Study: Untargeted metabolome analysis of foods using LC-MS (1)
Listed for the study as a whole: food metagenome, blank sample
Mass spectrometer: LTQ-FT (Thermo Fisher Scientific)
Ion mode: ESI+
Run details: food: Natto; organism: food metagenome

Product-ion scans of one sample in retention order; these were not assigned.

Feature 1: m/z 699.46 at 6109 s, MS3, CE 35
(455.2877,100.0);
(568.3469,45.7);
(550.3619,39.7);
(437.2189,28.2);
(681.5792,26.8);
(409.1921,17.2);
(540.4959,15.6);
(342.1804,14.9);
(522.0983,12.7);
(360.0576,10.8);
(473.3210,9.5);
(586.4587,7.6);
(296.1322,7.4);
(340.3827,6.8);
(427.3990,6.5);
(653.4835,6.5);
(226.8621,6.1);
(523.2933,6.0)

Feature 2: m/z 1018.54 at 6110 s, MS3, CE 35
(681.5718,100.0);
(1000.8251,81.6);
(905.5236,73.6);
(990.7605,61.8);
(859.3521,55.6);
(790.5005,47.2);
(774.3981,37.4);
(455.6165,35.9);
(617.4938,29.7);
(746.5485,29.4);
(792.6714,27.3);
(677.4902,26.7);
(920.8744,23.6);
(983.6389,20.9);
(887.7981,20.3);
(374.2849,18.3);
(564.2120,17.3);
(763.5087,15.3)

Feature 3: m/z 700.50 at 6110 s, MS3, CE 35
(456.3597,100.0);
(455.2871,75.4);
(569.4807,68.3);
(682.5163,66.7);
(438.2092,53.2);
(551.4211,51.4);
(568.4587,48.1);
(342.1022,42.7);
(550.3361,31.3);
(410.2823,30.2);
(681.3876,21.6);
(541.4083,20.1);
(654.5073,19.6);
(343.2934,18.8);
(409.2182,18.5);
(522.8882,16.1);
(340.3119,14.1);
(587.3040,13.5)

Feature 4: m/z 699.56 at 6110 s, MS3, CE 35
(455.3309,100.0);
(568.2957,86.8);
(437.1337,37.1);
(522.1620,33.3);
(681.5347,28.1);
(409.2253,19.7);
(340.3262,18.2);
(267.1128,15.0);
(540.2343,14.4);
(550.6596,13.7);
(495.4349,12.9);
(579.6519,12.6);
(360.0067,12.2);
(227.2689,11.6);
(341.8916,11.5);
(456.3347,10.7);
(523.0848,10.2);
(653.3100,9.2)

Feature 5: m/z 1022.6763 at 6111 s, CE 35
(685.5464,100.0);
(1004.6447,56.7);
(891.4899,19.9);
(909.5660,17.9);
(582.4070,12.2);
(681.4477,10.6);
(441.3468,9.6);
(863.5051,9.5);
(794.6031,9.2);
(667.5052,8.5);
(554.3757,7.5);
(663.3929,5.9);
(778.3882,5.8);
(986.6302,5.3);
(873.5452,4.8);
(564.2106,4.7);
(994.5900,4.2);
(536.3514,4.2)

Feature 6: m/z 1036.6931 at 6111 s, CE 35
(699.4777,100.0);
(1018.5559,58.2);
(905.4725,25.8);
(923.7020,18.0);
(808.5142,13.0);
(582.4131,12.2);
(695.4503,11.4);
(681.4470,11.1);
(455.3755,11.0);
(877.4735,10.7);
(568.4104,9.2);
(792.3654,8.5);
(469.2119,7.4);
(677.4214,7.1);
(887.4690,5.4);
(1000.5225,5.4);
(1008.6448,4.9);
(564.3253,4.0)

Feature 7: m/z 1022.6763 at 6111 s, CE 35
(685.4549,100.0);
(1004.5532,45.4);
(1005.6904,22.0);
(686.4392,21.5);
(891.4657,19.1);
(909.5934,17.2);
(582.3185,14.7);
(863.3945,12.2);
(441.2522,11.9);
(681.3773,11.0);
(667.4922,10.7);
(554.3708,10.6);
(794.4883,8.9);
(892.5508,6.9);
(778.4304,6.4);
(564.2797,6.0);
(864.4783,5.6);
(663.3066,5.6)

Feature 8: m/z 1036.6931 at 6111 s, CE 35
(699.4370,100.0);
(1018.6256,52.8);
(905.4991,26.0);
(923.4293,19.9);
(1019.6622,13.8);
(700.4160,13.3);
(695.3931,12.9);
(582.3190,12.0);
(808.4977,11.6);
(877.4352,11.6);
(455.2812,11.3);
(792.4786,10.1);
(681.4788,8.6);
(568.3312,8.4);
(677.3781,7.0);
(906.5009,5.9);
(1008.5912,5.9);
(564.2518,5.5)

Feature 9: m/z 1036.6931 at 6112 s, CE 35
(700.4962,100.0);
(1020.6963,62.8);
(1019.6124,56.4);
(699.5585,54.8);
(701.5355,47.6);
(906.5958,30.1);
(907.5968,25.3);
(924.5729,24.8);
(583.4326,22.2);
(925.5485,19.9);
(878.4875,18.7);
(582.4673,16.7);
(696.4064,16.0);
(809.5273,16.0);
(455.2317,15.8);
(810.4902,15.1);
(793.3960,13.7);
(456.2969,12.2)

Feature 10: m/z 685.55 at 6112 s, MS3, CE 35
(441.3096,100.0);
(554.3790,41.4);
(667.5750,36.1);
(536.2548,29.5);
(508.2487,20.3);
(459.3218,17.7);
(395.2427,17.3);
(423.2455,15.6);
(455.1622,15.2);
(526.3659,13.4);
(227.1435,12.8);
(360.1760,11.8);
(342.1204,11.5);
(328.1826,11.2);
(649.5611,8.1);
(572.2892,7.5);
(509.2865,7.4);
(413.2593,5.6)

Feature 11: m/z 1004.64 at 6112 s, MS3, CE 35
(667.5440,100.0);
(873.4131,54.3);
(986.6455,52.2);
(891.4019,39.3);
(776.6235,38.7);
(546.1711,22.0);
(845.5092,21.9);
(775.6538,17.7);
(645.3238,15.0);
(663.3934,10.7);
(793.7097,10.1);
(905.5426,9.9);
(563.9698,9.8);
(828.3450,9.2);
(958.5607,9.0);
(844.7478,8.6);
(760.8132,8.1);
(433.3820,7.8)

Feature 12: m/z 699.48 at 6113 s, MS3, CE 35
(455.3910,100.0);
(568.2662,50.2);
(681.5458,30.0);
(437.0932,27.5);
(550.1665,23.1);
(409.1348,21.5);
(540.4045,17.8);
(522.1644,17.0);
(342.1074,13.4);
(473.2867,11.5);
(227.0379,10.4);
(360.2677,8.7);
(340.2892,7.0);
(653.5134,6.6);
(523.2258,5.5);
(295.3793,5.0);
(586.3867,4.5);
(427.2532,3.3)

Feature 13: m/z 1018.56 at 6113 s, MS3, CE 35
(681.5389,100.0);
(1000.6582,96.6);
(859.4174,66.7);
(887.7288,48.4);
(905.4020,39.5);
(774.5140,39.0);
(677.4417,33.0);
(990.5792,28.2);
(790.5402,27.7);
(679.2643,25.8);
(746.5298,24.5);
(659.2255,23.8);
(775.6870,23.1);
(662.6899,22.1);
(409.3236,21.2);
(546.2977,19.0);
(877.6842,17.8);
(404.9873,16.3)

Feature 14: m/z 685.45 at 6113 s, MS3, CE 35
(441.2504,100.0);
(554.3508,38.8);
(667.5812,38.3);
(423.1819,30.4);
(455.3123,24.3);
(328.1516,15.1);
(536.2366,14.3);
(508.6608,13.7);
(526.4527,13.5);
(227.1061,11.7);
(459.3834,11.7);
(395.2656,10.7);
(341.9154,9.3);
(360.2891,9.1);
(507.8881,8.0);
(572.4509,7.3);
(649.1887,4.8);
(639.2287,4.0)

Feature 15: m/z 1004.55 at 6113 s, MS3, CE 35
(667.5981,100.0);
(986.4880,59.0);
(873.2325,56.6);
(776.5421,50.7);
(891.7327,44.3);
(546.2936,36.8);
(775.6130,24.2);
(976.7600,22.7);
(663.3906,22.5);
(845.7057,21.9);
(774.5244,21.0);
(554.4853,17.4);
(645.3180,15.4);
(760.6651,14.1);
(564.1516,12.4);
(905.6384,12.3);
(827.5979,11.3);
(662.1748,10.6)

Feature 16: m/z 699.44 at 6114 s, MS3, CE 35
(455.3583,100.0);
(681.4995,37.2);
(437.0543,27.8);
(568.3052,25.8);
(550.2853,22.4);
(409.2803,22.3);
(342.1253,21.6);
(522.1580,21.0);
(473.3558,11.6);
(540.4476,10.8);
(227.0012,9.8);
(523.2141,8.1);
(586.3818,8.1);
(663.3901,7.6);
(295.2565,6.3);
(340.3035,6.3);
(360.1473,5.9);
(653.2875,5.3)

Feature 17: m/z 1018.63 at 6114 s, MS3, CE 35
(681.5944,100.0);
(774.3632,45.5);
(887.1045,28.4);
(659.5380,23.9);
(790.5323,21.8);
(546.3816,21.7);
(568.4434,16.3);
(433.1052,16.2);
(1000.9924,15.1);
(1000.3684,14.8);
(972.4309,14.7);
(746.4913,13.9);
(859.5363,12.5);
(679.1432,11.7);
(931.2456,11.5);
(663.3823,11.3);
(550.3317,10.1);
(662.7305,9.3)

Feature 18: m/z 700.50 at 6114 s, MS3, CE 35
(456.4185,100.0);
(455.3361,79.7);
(438.0564,66.2);
(569.3658,64.6);
(551.4395,36.6);
(437.0864,34.4);
(522.7337,31.6);
(342.2167,27.1);
(682.4464,24.7);
(474.2848,22.0);
(523.5374,21.3);
(428.3235,19.9);
(540.5367,19.5);
(568.6204,18.6);
(473.4625,14.4);
(340.3312,13.2);
(343.2185,12.8);
(524.3336,12.2)

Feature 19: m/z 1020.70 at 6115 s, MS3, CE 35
(907.3798,100.0);
(888.8519,93.1);
(1003.2515,79.2);
(637.4475,75.9);
(659.8214,60.6);
(433.8261,55.8);
(1002.5142,52.8);
(816.9330,51.6);
(682.5389,50.6);
(879.6809,49.1);
(775.7333,41.6);
(661.0998,35.1);
(583.4847,33.2);
(903.6648,30.5);
(683.5230,30.1);
(437.4131,28.7);
(1001.4185,28.1);
(338.2863,26.7)

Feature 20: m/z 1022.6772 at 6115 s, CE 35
(685.4347,100.0);
(1004.6907,50.0);
(909.5364,16.8);
(891.6102,16.0);
(582.3967,12.0);
(794.5042,11.7);
(667.5503,9.5);
(863.5736,9.5);
(441.2712,9.2);
(554.3113,8.8);
(681.3826,8.1);
(778.3399,6.3);
(663.3359,5.3);
(536.2725,4.3);
(564.2706,4.2);
(873.5334,4.2);
(469.1561,4.1);
(994.5574,3.8)

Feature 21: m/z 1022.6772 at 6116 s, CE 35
(685.4254,100.0);
(686.5266,59.7);
(1005.6292,49.9);
(1004.5765,38.1);
(891.4749,20.8);
(892.4916,17.5);
(909.5565,15.9);
(910.6256,15.9);
(582.3502,14.6);
(441.2007,11.5);
(554.3517,11.0);
(667.3469,10.7);
(794.5073,10.5);
(863.5861,10.4);
(864.5927,10.1);
(668.4626,8.4);
(681.5511,7.6);
(795.5332,7.4)

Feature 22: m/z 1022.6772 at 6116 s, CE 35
(686.4310,100.0);
(1005.5820,53.9);
(1006.5996,44.2);
(685.4956,42.7);
(687.4695,38.3);
(892.5347,27.6);
(583.3456,21.2);
(910.6179,18.7);
(441.3204,13.9);
(893.4912,12.7);
(555.4697,11.7);
(668.4442,11.1);
(911.5712,10.3);
(864.4807,10.3);
(442.2884,9.9);
(909.8267,9.9);
(554.3750,9.8);
(795.4802,9.6)

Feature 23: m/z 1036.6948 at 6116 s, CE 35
(700.4794,100.0);
(1019.6221,67.9);
(699.4506,57.5);
(906.5865,30.7);
(1020.7629,27.0);
(701.5397,24.7);
(924.6099,24.1);
(696.3962,20.3);
(809.5491,16.9);
(456.3903,12.9);
(583.3218,12.7);
(878.4530,12.7);
(455.2395,12.3);
(907.5286,12.1);
(470.2387,11.2);
(569.4305,9.5);
(925.6718,9.2);
(810.7556,9.0)

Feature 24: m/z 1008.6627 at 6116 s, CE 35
(671.5150,100.0);
(990.6489,67.4);
(909.5215,24.4);
(877.4738,20.3);
(849.4352,19.9);
(681.3938,17.9);
(685.4494,17.9);
(653.4490,14.7);
(441.3500,12.8);
(780.5885,12.8);
(568.3882,12.2);
(554.2837,12.0);
(582.2961,10.3);
(469.2528,9.7);
(540.4312,9.0);
(663.2985,8.8);
(895.5203,8.6);
(778.4459,7.7)

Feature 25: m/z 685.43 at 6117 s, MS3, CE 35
(441.2643,100.0);
(554.4315,31.3);
(667.4807,30.2);
(536.3604,22.2);
(423.1628,17.8);
(395.2714,16.7);
(508.2935,16.6);
(526.3112,11.6);
(459.2680,11.2);
(455.2209,10.3);
(572.2262,10.3);
(328.1807,9.6);
(342.1892,9.5);
(227.0640,9.1);
(360.1553,9.0);
(509.3607,9.0);
(568.2635,7.8);
(649.4874,7.7)

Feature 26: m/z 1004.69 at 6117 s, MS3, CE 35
(667.5486,100.0);
(986.6251,43.8);
(873.6135,38.4);
(776.6218,34.9);
(891.4918,32.6);
(845.4547,19.0);
(546.1935,18.5);
(760.5111,17.5);
(645.3046,17.5);
(554.3840,16.8);
(775.8640,12.0);
(433.4789,9.8);
(774.9544,9.4);
(564.4285,8.9);
(863.4274,8.4);
(976.7876,7.6);
(663.5540,7.6);
(550.4662,6.9)

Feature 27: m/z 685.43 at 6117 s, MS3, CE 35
(441.2477,100.0);
(554.4034,31.5);
(667.4601,24.2);
(423.1814,24.1);
(536.4042,24.1);
(395.1365,19.9);
(455.3006,18.8);
(508.2611,16.1);
(459.3109,13.8);
(526.4531,13.8);
(342.1522,11.9);
(227.1429,11.3);
(572.3312,8.3);
(328.2511,8.0);
(509.3388,6.9);
(326.1427,6.7);
(413.3722,6.1);
(568.3945,6.1)

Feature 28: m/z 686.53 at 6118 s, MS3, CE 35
(442.2490,100.0);
(441.4049,76.8);
(555.2952,75.6);
(668.4843,69.8);
(455.5576,42.9);
(527.4197,40.4);
(314.5351,38.9);
(423.2792,37.4);
(509.1934,34.5);
(510.2458,34.4);
(360.9446,27.3);
(537.2337,26.8);
(342.2789,24.5);
(395.3954,24.3);
(459.3895,19.3);
(460.3951,13.1);
(329.1494,13.0);
(507.4525,12.8)

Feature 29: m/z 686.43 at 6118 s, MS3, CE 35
(441.3875,100.0);
(442.2908,98.6);
(555.3682,79.2);
(668.6246,47.8);
(424.3093,42.7);
(536.2034,29.5);
(395.2371,27.3);
(455.8522,26.6);
(554.3005,24.3);
(526.4058,23.2);
(423.2513,22.4);
(527.3356,21.3);
(537.2454,20.6);
(573.4898,19.8);
(396.3111,18.8);
(326.0980,16.2);
(623.1773,16.1);
(510.4170,13.4)

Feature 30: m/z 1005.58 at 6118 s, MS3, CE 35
(892.4120,100.0);
(668.4873,67.2);
(987.7657,61.3);
(846.6829,39.3);
(667.5332,29.7);
(760.5132,26.4);
(977.7589,26.4);
(646.2627,25.6);
(342.3649,18.8);
(874.5732,18.2);
(761.4713,15.4);
(890.6605,15.1);
(689.4334,14.4);
(776.7115,13.6);
(793.9106,13.4);
(568.5291,13.2);
(662.1957,12.9);
(748.5494,12.8)

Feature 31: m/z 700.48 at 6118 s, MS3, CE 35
(456.3477,100.0);
(455.3472,71.7);
(569.2829,61.9);
(409.3337,45.1);
(437.9662,35.6);
(343.2738,30.6);
(523.2321,29.8);
(551.1275,25.1);
(587.1547,24.6);
(682.7040,20.5);
(295.3492,18.3);
(682.0866,18.1);
(474.3640,17.5);
(437.2263,16.6);
(568.3819,15.3);
(342.2348,14.0);
(341.4581,13.9);
(257.0854,13.7)

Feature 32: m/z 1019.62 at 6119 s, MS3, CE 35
(888.5914,100.0);
(682.5751,88.0);
(906.5729,78.2);
(889.3918,73.2);
(360.3907,44.7);
(681.2751,32.8);
(793.6390,29.8);
(849.5806,29.6);
(934.7469,27.2);
(569.4266,25.9);
(483.3127,22.7);
(477.6146,21.8);
(905.5880,21.8);
(932.8623,21.7);
(519.2281,20.8);
(791.7291,19.7);
(565.5737,18.2);
(792.6943,16.9)

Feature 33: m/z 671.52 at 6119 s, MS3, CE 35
(441.2780,100.0);
(554.3733,54.8);
(508.1498,33.9);
(653.3832,29.6);
(423.1456,28.4);
(536.3477,25.9);
(635.4654,17.5);
(395.3090,17.4);
(522.2763,15.7);
(526.3230,14.8);
(455.1148,14.1);
(445.3041,11.6);
(227.1736,9.9);
(427.2928,9.8);
(326.0801,9.7);
(558.2977,8.8);
(346.3004,7.4);
(625.2859,7.3)

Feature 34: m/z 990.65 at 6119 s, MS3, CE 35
(653.4628,100.0);
(873.4918,38.8);
(831.2720,28.1);
(859.6273,26.0);
(891.2440,23.4);
(546.2734,22.9);
(877.6633,19.0);
(760.6936,18.8);
(972.7966,17.6);
(663.4978,17.3);
(547.9218,16.0);
(648.9595,12.4);
(381.1306,12.3);
(463.6083,11.2);
(762.4351,10.9);
(758.5584,9.9);
(962.6660,9.4);
(413.2621,8.9)

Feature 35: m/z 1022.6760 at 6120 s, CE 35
(685.5462,100.0);
(1004.5903,49.3);
(891.5717,20.5);
(909.6138,20.3);
(863.4824,13.6);
(582.3112,13.6);
(667.4106,11.3);
(681.4919,9.1);
(441.2898,8.8);
(794.5187,7.8);
(554.4250,6.9);
(873.3813,5.6);
(564.1980,5.5);
(778.5155,5.2);
(663.3757,5.0);
(469.1986,4.7);
(536.3451,4.5);
(796.4084,3.9)

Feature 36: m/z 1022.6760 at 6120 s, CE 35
(685.4363,100.0);
(686.4475,38.4);
(1004.5966,38.4);
(1005.5941,35.4);
(891.4927,19.6);
(582.3351,15.8);
(892.5170,11.6);
(909.6940,11.6);
(441.3427,10.9);
(910.6744,9.7);
(863.4613,9.6);
(554.3346,9.4);
(667.4340,9.4);
(864.4896,9.0);
(681.3734,8.8);
(795.4968,7.9);
(794.5808,7.6);
(778.1505,6.5)

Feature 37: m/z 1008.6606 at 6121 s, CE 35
(671.4247,100.0);
(990.5771,65.2);
(681.4224,19.7);
(909.4758,18.3);
(877.4647,16.4);
(849.5223,12.2);
(653.4370,10.2);
(582.2643,9.6);
(441.3649,8.5);
(780.5081,8.5);
(554.3214,8.1);
(778.3649,7.8);
(451.2241,6.2);
(663.3486,6.1);
(469.1855,5.8);
(568.4940,5.5);
(891.4802,5.4);
(540.3909,4.9)

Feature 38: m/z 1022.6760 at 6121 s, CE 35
(1006.6174,100.0);
(686.4412,97.1);
(687.5587,82.3);
(685.4817,52.1);
(893.5874,29.4);
(1005.5428,26.7);
(911.5588,23.8);
(583.3611,21.7);
(892.5574,21.0);
(910.5769,18.5);
(864.7258,16.8);
(865.5929,14.1);
(442.3357,12.8);
(796.5950,12.0);
(669.4724,10.7);
(795.4543,10.1);
(555.3335,9.6);
(584.4581,9.2)

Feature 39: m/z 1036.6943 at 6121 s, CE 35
(701.4979,100.0);
(700.4316,99.5);
(1020.6484,91.1);
(699.4886,58.7);
(907.5856,34.1);
(1019.9062,29.8);
(925.6031,25.7);
(879.4230,17.7);
(583.4020,17.5);
(584.4048,15.6);
(810.6141,15.5);
(906.5570,15.2);
(582.5354,13.1);
(1010.6467,13.0);
(683.6019,12.7);
(696.4498,12.6);
(878.2281,12.3);
(793.4845,11.2)

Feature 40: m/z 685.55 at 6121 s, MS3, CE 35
(441.3413,100.0);
(554.4063,47.7);
(667.4493,27.8);
(422.9714,25.8);
(455.2330,21.0);
(395.1266,20.5);
(536.3178,16.7);
(459.4000,16.6);
(227.0706,13.2);
(508.2176,12.8);
(326.1406,11.8);
(526.4040,10.9);
(342.1477,9.6);
(509.2190,9.5);
(572.4178,9.0);
(413.2831,8.3);
(328.3059,8.3);
(396.0541,6.1)

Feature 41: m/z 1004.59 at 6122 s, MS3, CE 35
(667.5931,100.0);
(986.4963,80.6);
(873.5804,31.3);
(546.3203,30.0);
(891.5256,25.9);
(775.9284,22.8);
(433.1465,22.1);
(776.7244,19.4);
(845.5703,19.1);
(564.3942,16.7);
(863.4180,16.7);
(663.3315,16.6);
(554.3982,14.8);
(976.5776,14.3);
(645.4878,13.4);
(760.2549,12.9);
(653.4100,11.0);
(905.5835,10.3)

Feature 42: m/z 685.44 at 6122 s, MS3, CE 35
(441.3433,100.0);
(554.3147,38.3);
(667.5505,33.4);
(536.4012,22.0);
(423.2076,20.4);
(395.2037,19.2);
(455.3672,18.2);
(508.3503,16.9);
(459.2769,16.5);
(526.4414,16.2);
(342.1153,12.4);
(328.2110,12.2);
(568.5023,10.2);
(413.2155,7.8);
(326.2042,7.3);
(227.1160,6.9);
(360.1580,6.8);
(572.3118,6.1)

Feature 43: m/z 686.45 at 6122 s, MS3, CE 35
(441.2809,100.0);
(554.6613,68.5);
(668.5599,49.2);
(442.2554,48.0);
(555.5378,32.5);
(423.0800,25.4);
(509.7611,24.9);
(508.5912,23.7);
(667.5337,22.6);
(342.0654,19.9);
(527.4855,19.6);
(395.2264,18.5);
(537.1681,17.1);
(396.0749,16.8);
(455.0295,16.7);
(460.1531,15.2);
(328.4262,14.8);
(459.4109,14.8)

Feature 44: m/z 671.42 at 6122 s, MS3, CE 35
(441.3757,100.0);
(554.3967,65.2);
(653.3919,35.2);
(423.2454,30.6);
(508.2593,21.4);
(536.4244,19.5);
(395.1622,19.2);
(445.3206,19.0);
(455.2155,18.9);
(227.0475,17.7);
(342.1683,16.1);
(509.4310,14.2);
(328.1816,11.3);
(635.4885,9.6);
(526.3259,9.5);
(326.2285,8.5);
(413.4482,7.7);
(228.9892,6.9)

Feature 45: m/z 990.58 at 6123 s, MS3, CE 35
(653.3964,100.0);
(972.6194,51.9);
(831.4471,48.6);
(877.5132,41.2);
(645.4737,36.0);
(760.2421,30.0);
(873.4825,25.2);
(891.5548,23.1);
(663.4148,22.8);
(859.5359,22.1);
(962.3041,18.3);
(762.5531,17.9);
(433.4220,13.8);
(681.5764,12.8);
(732.1013,9.8);
(761.0474,9.4);
(564.4098,9.4);
(665.5898,8.3)

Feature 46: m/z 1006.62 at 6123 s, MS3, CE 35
(893.2122,100.0);
(761.4094,96.9);
(669.4076,94.9);
(668.5061,89.4);
(565.5410,65.7);
(847.4315,63.0);
(647.4950,50.0);
(776.2737,46.3);
(547.1007,45.9);
(961.0070,42.7);
(646.5912,42.7);
(890.7753,41.4);
(664.0721,39.6);
(678.6196,39.6);
(777.5890,39.2);
(873.7986,37.7);
(988.7825,36.7);
(848.5228,35.0)

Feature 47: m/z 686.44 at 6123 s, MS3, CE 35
(441.2597,100.0);
(555.3212,96.7);
(442.3410,86.4);
(537.2529,85.6);
(668.3979,65.7);
(459.6594,41.0);
(456.2655,38.3);
(227.0101,32.4);
(424.1369,25.7);
(554.4551,25.6);
(396.2159,25.5);
(343.2303,23.6);
(568.9642,22.9);
(328.0629,20.3);
(508.7294,19.5);
(436.9530,16.6);
(413.0389,15.8);
(640.6559,14.7)

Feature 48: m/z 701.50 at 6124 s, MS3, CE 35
(457.3669,100.0);
(455.3900,94.2);
(456.3592,69.5);
(569.4368,56.3);
(683.3985,50.6);
(570.3999,36.1);
(523.3028,32.9);
(682.5082,25.1);
(542.4897,24.5);
(470.3814,23.5);
(524.2432,21.6);
(439.2158,21.5);
(343.1735,21.4);
(411.3205,20.3);
(297.0092,18.3);
(342.1077,17.0);
(552.3033,16.9);
(409.2380,16.6)

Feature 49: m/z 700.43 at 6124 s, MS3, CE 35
(456.4316,100.0);
(568.5303,46.3);
(455.2468,39.3);
(473.1973,34.4);
(551.3467,28.7);
(569.4489,27.6);
(587.3885,19.5);
(469.6085,18.3);
(295.2076,16.5);
(342.1156,15.6);
(466.0264,15.2);
(360.1229,12.1);
(201.3062,12.0);
(681.9421,11.5);
(471.3434,9.8);
(606.5462,9.5);
(410.4922,8.4);
(343.0593,8.0)

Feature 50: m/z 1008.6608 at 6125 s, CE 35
(671.4382,100.0);
(990.5594,63.4);
(909.5530,21.2);
(681.3376,18.2);
(877.5298,14.7);
(849.4663,12.5);
(582.3605,11.8);
(653.4711,11.5);
(441.2808,11.1);
(778.4552,8.6);
(663.3231,7.8);
(554.3665,7.3);
(891.4142,6.4);
(780.6818,5.8);
(469.2638,5.6);
(536.2983,5.0);
(564.3365,4.9);
(568.3696,4.8)

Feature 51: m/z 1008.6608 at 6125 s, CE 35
(671.4639,100.0);
(990.5676,54.5);
(909.5247,18.5);
(877.5709,15.2);
(849.3737,13.1);
(582.3005,11.2);
(991.6835,10.3);
(441.2883,10.2);
(681.3619,10.0);
(672.5148,9.9);
(653.4515,9.7);
(554.2664,7.3);
(663.3983,7.2);
(891.5286,7.0);
(780.4994,6.8);
(469.2074,6.7);
(778.3754,5.9);
(568.4878,5.5)

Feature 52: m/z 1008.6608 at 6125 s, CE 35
(672.4824,100.0);
(991.6005,56.0);
(992.5680,55.2);
(671.4617,48.9);
(673.5073,34.7);
(911.6127,21.2);
(878.5304,18.8);
(654.4357,16.7);
(682.3997,16.3);
(879.5690,15.8);
(851.4750,14.8);
(583.3064,14.5);
(850.3011,13.6);
(910.5096,13.0);
(441.3298,12.7);
(893.4880,10.8);
(582.2710,10.7);
(683.2986,9.9)

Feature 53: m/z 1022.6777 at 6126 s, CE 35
(1006.7258,100.0);
(686.4491,94.6);
(687.4905,84.1);
(685.4139,44.7);
(893.6537,31.4);
(865.3966,26.8);
(1005.8386,24.2);
(911.6245,22.4);
(583.4281,20.6);
(892.6669,20.0);
(910.6560,14.5);
(668.5768,14.4);
(796.5206,14.3);
(673.4520,13.5);
(682.3893,12.9);
(864.4078,12.1);
(565.4185,11.4);
(996.4119,10.7)

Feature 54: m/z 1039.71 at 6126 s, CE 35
(1021.6208,100.0);
(907.7729,46.9);
(701.5693,44.7);
(702.5800,37.3);
(908.8693,36.0);
(584.3992,35.5);
(700.4424,32.8);
(697.0913,28.1);
(452.3105,25.6);
(683.7809,23.1);
(1020.9762,22.2);
(686.8341,21.9);
(582.4019,21.0);
(893.8560,20.5);
(881.5768,18.3);
(569.2164,16.9);
(583.4526,16.8);
(570.3914,16.4)

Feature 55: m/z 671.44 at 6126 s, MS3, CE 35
(441.2629,100.0);
(554.4619,38.2);
(653.4527,36.2);
(423.1826,25.1);
(445.3536,17.2);
(455.2407,16.4);
(508.2538,14.6);
(395.2291,14.1);
(536.3414,12.4);
(346.2621,11.1);
(227.1359,9.6);
(526.4413,9.5);
(328.1783,7.0);
(553.7894,6.3);
(635.3361,5.9);
(522.2328,5.3);
(540.2610,5.1);
(625.5026,4.9)

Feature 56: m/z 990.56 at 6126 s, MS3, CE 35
(653.4700,100.0);
(972.5547,38.1);
(760.3937,31.9);
(831.4441,25.0);
(859.3933,20.8);
(433.2374,20.1);
(962.5583,19.4);
(645.3846,17.7);
(891.5569,15.5);
(540.5037,13.0);
(762.4786,12.7);
(873.1146,11.5);
(944.3479,11.3);
(546.1821,11.1);
(849.6191,10.9);
(761.5560,10.2);
(873.7549,9.8);
(451.3080,9.4)

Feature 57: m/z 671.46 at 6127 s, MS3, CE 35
(441.3298,100.0);
(554.2753,59.8);
(653.4130,39.9);
(423.2415,38.4);
(395.1688,24.2);
(508.1740,22.7);
(455.3892,17.9);
(536.3679,14.6);
(526.4609,14.2);
(328.2108,14.2);
(445.3216,12.8);
(227.0899,11.6);
(326.1556,10.5);
(509.2756,10.3);
(341.9789,7.6);
(558.4473,7.5);
(427.3372,7.2);
(625.5960,4.8)

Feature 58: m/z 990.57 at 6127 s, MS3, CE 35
(972.5232,100.0);
(760.3574,91.7);
(653.6262,80.8);
(831.4255,49.2);
(891.8510,44.6);
(645.6371,40.4);
(564.2301,36.5);
(663.5775,27.3);
(546.2865,26.6);
(433.6426,26.4);
(540.0975,24.7);
(659.5831,22.3);
(599.7276,21.8);
(607.6201,21.4);
(761.3716,21.2);
(762.5660,20.5);
(328.0792,20.1);
(726.6995,19.8)

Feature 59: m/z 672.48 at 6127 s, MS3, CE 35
(555.4567,100.0);
(442.3840,98.9);
(654.3867,79.2);
(441.3127,67.5);
(554.7611,45.4);
(537.4020,33.8);
(424.2913,27.1);
(329.1131,25.7);
(455.4973,24.8);
(509.3558,15.3);
(328.1210,15.2);
(513.3833,14.5);
(456.2609,13.8);
(446.2415,13.6);
(523.0345,12.9);
(526.1196,12.4);
(527.5325,12.0);
(326.0154,11.0)

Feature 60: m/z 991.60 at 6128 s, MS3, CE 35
(832.3708,100.0);
(546.3439,99.8);
(892.6915,93.9);
(850.2152,53.6);
(664.2567,51.3);
(878.8917,48.4);
(973.8818,43.7);
(547.4122,37.4);
(761.5363,33.0);
(381.6323,27.5);
(653.5248,25.3);
(833.9824,24.5);
(963.6658,23.5);
(654.4379,23.0);
(751.3942,22.0);
(773.9884,21.0);
(878.2880,18.6);
(733.1450,14.1)

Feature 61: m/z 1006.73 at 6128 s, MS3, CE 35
(669.6584,100.0);
(647.2251,58.9);
(654.3875,37.5);
(668.5439,33.9);
(978.5796,32.2);
(762.5253,28.0);
(893.3827,27.7);
(661.4590,25.7);
(892.3905,23.4);
(524.2433,23.3);
(776.7078,21.1);
(987.8291,20.7);
(548.4640,19.8);
(693.5731,19.2);
(988.6266,18.4);
(858.4548,18.1);
(682.1446,17.6);
(864.3641,17.3)

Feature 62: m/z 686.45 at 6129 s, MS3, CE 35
(441.3160,100.0);
(442.2254,99.2);
(555.4830,66.7);
(668.4028,56.0);
(396.3522,52.1);
(527.0894,46.1);
(537.2900,42.5);
(459.4966,39.7);
(455.2313,36.1);
(424.2026,33.4);
(554.0853,23.3);
(439.3523,17.3);
(328.3519,14.2);
(526.3369,14.0);
(440.2251,13.4);
(327.1124,12.9);
(228.0496,11.9);
(352.1459,11.5)

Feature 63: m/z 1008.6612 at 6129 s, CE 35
(671.4401,100.0);
(672.4315,56.8);
(991.7046,55.1);
(990.7319,38.8);
(878.5079,19.8);
(681.3502,18.8);
(877.5292,18.5);
(910.6201,18.2);
(441.3799,14.6);
(850.5494,13.3);
(682.4385,13.0);
(653.3867,12.6);
(909.5939,10.0);
(654.4319,9.7);
(849.4098,9.5);
(568.3430,8.7);
(554.2424,8.4);
(778.3872,7.7)

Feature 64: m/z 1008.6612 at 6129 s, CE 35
(992.6096,100.0);
(672.4793,92.7);
(673.4763,88.8);
(671.4623,50.5);
(991.7450,40.6);
(911.6564,28.2);
(654.2214,23.7);
(910.7230,21.6);
(879.6115,21.3);
(683.3348,20.0);
(851.5284,19.7);
(682.4103,18.4);
(850.4315,17.2);
(780.3875,16.5);
(441.3531,14.0);
(582.5063,11.8);
(664.1870,11.1);
(655.3514,11.1)

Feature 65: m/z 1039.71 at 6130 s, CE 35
(1021.7212,100.0);
(701.4787,85.4);
(700.5090,71.6);
(702.4501,50.4);
(908.5958,47.7);
(697.3651,23.0);
(907.5562,22.6);
(926.5870,21.9);
(699.4951,21.2);
(583.3843,21.2);
(880.5051,18.4);
(925.7947,17.1);
(795.3884,15.9);
(698.2885,14.9);
(1020.6125,14.7);
(682.4999,14.4);
(680.2429,13.1);
(570.5032,13.1)

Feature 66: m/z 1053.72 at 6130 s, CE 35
(1035.7130,100.0);
(775.3748,52.4);
(1036.4758,51.4);
(698.4776,40.2);
(645.4630,34.7);
(594.4127,34.0);
(824.8837,23.8);
(651.5722,21.0);
(965.4067,19.5);
(939.8992,19.4);
(391.1995,19.2);
(759.5171,16.9);
(587.3116,16.4);
(990.4294,12.5);
(728.5759,11.9);
(438.9033,9.6);
(955.7576,9.0)

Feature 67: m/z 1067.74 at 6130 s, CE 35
(1049.6519,100.0);
(1031.9734,89.5);
(560.2053,72.5);
(920.8890,50.3);
(788.2716,49.6);
(569.7722,37.6);
(497.6670,31.8);
(965.4108,28.6);
(804.2852,19.4)

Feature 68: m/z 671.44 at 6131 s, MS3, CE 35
(441.3114,100.0);
(554.3632,56.1);
(653.4258,23.5);
(455.1317,19.6);
(536.2834,19.3);
(423.0528,18.9);
(445.3057,17.5);
(508.2808,13.8);
(227.1397,11.6);
(526.5041,10.3);
(522.2835,10.1);
(395.0414,9.6);
(328.1942,8.7);
(229.1063,7.3);
(427.2936,7.1);
(341.8945,5.6);
(297.2357,4.5);
(296.0691,4.4)

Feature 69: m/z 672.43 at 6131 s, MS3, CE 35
(441.3113,100.0);
(554.1672,44.2);
(654.5173,36.7);
(395.1732,20.1);
(346.1401,18.6);
(508.4175,17.6);
(428.3312,14.2);
(423.1389,13.2);
(537.2180,13.0);
(653.6163,12.8);
(396.1534,11.5);
(635.2531,11.0);
(326.3810,10.8);
(509.3900,10.4);
(536.4333,9.6);
(228.8587,9.5);
(493.9090,8.7);
(323.8626,8.3)

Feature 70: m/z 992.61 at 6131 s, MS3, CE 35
(851.2660,100.0);
(764.5674,90.9);
(762.5539,59.5);
(761.3621,58.5);
(646.3771,52.9);
(641.4374,52.5);
(875.1871,48.5);
(860.7406,48.4);
(833.3918,37.8);
(328.1003,37.1);
(843.4791,35.8);
(832.6908,35.7);
(433.4920,34.3);
(311.1359,33.3);
(608.4454,32.6);
(579.2089,30.8);
(532.3314,28.8);
(760.3493,25.1)

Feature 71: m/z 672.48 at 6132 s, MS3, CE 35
(636.5031,100.0);
(654.6629,72.1);
(441.4989,66.4);
(555.4354,62.1);
(455.6687,48.6);
(442.5099,44.4);
(445.3592,38.0);
(468.2087,27.6);
(508.8602,27.2);
(456.3753,25.4);
(229.0865,22.5);
(428.0392,18.4);
(346.2335,16.8);
(536.1863,13.7);
(296.7066,11.7);
(662.7906,11.2);
(537.3447,10.3);
(478.4352,9.7)

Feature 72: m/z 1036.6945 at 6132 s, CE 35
(699.5386,100.0);
(1018.5815,65.1);
(905.5502,23.5);
(923.5079,23.3);
(877.4946,13.7);
(695.3510,13.2);
(685.3434,13.0);
(808.5143,12.2);
(681.4510,11.7);
(455.3136,9.4);
(792.4026,8.4);
(568.4453,7.7);
(582.4009,7.7);
(1008.6334,6.9);
(677.5300,6.7);
(887.4241,6.1);
(550.3049,5.9);
(469.1944,5.3)

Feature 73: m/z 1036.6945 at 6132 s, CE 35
(699.4820,100.0);
(1018.5646,52.9);
(1019.6887,28.0);
(700.4653,27.7);
(905.5291,22.0);
(923.5316,17.4);
(695.3837,13.2);
(582.3388,11.6);
(877.4655,11.4);
(455.2606,11.2);
(906.4884,10.2);
(568.3498,10.1);
(685.4587,10.0);
(924.6591,9.7);
(681.3906,9.6);
(808.4376,9.2);
(469.1580,6.9);
(792.4950,6.2)

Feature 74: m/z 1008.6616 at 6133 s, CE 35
(991.5404,100.0);
(671.4783,96.5);
(672.5618,90.5);
(910.4655,32.1);
(850.4003,31.1);
(990.5891,30.4);
(781.4630,26.4);
(681.5740,26.0);
(878.5117,16.8);
(877.4672,16.7);
(663.3674,14.7);
(849.5295,14.5);
(682.4891,14.5);
(441.2656,12.9);
(778.1512,11.2);
(685.5549,10.4);
(686.4686,10.3);
(568.5121,10.3)
